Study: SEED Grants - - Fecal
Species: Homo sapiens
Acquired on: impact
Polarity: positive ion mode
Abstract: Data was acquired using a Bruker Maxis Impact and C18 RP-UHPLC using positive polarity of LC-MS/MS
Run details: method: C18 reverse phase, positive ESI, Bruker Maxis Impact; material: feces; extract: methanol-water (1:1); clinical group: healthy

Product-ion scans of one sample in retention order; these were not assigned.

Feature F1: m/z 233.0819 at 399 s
strong:
105.037	160.994	179.005	197.015	215.026
weak:
77.042	95.052	106.040	117.004	180.009	198.018	216.029	217.026	219.020

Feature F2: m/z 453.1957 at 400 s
strong:
331.157	453.196
weak:
89.061	105.036	155.073	163.080	163.136	215.024	282.180	285.067	313.165	332.160	419.182	450.295

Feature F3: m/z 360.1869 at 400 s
strong:
105.036	163.079	215.026
weak:
95.052	106.039	160.994	164.082	179.005	197.016

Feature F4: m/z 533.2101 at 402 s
strong:
105.036	163.079	301.115	362.134	381.108	399.119	503.146	504.150	521.157
weak:
164.082	197.016	215.027	363.138	400.122

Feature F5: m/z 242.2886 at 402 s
strong:
105.036	160.994	179.004	197.016	215.027	242.287
weak:
77.037	95.051	106.041	150.986	163.077	168.996	198.016	216.031

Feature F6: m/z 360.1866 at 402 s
strong:
105.036	163.079	197.016	215.027
weak:
95.052	106.039	160.994	164.082	179.005

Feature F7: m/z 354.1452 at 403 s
strong:
105.036	163.079
weak:
77.042	95.050	106.039	145.068	164.081	181.037	199.049	200.052	221.071	239.080	303.075	343.108

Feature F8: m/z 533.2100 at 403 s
strong:
105.036	163.079	301.115	362.134	381.108	399.118	503.146	504.149	521.157
weak:
164.082	197.016	215.026	363.137	400.122

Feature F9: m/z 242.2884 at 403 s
strong:
105.036	150.987	160.996	179.005	197.016	215.026	242.289
weak:
77.041	85.103	95.052	106.042	163.078	168.999	233.039

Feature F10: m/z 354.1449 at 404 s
strong:
105.036	163.078
weak:
95.050	106.040	164.083	181.038	199.049	200.049	239.084	303.077	343.107

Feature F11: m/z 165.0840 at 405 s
strong:
77.042	95.052	105.038
weak:
106.041

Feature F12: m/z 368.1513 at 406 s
strong:
365.143	366.146
weak:
105.036	163.078	243.104	244.107	368.151
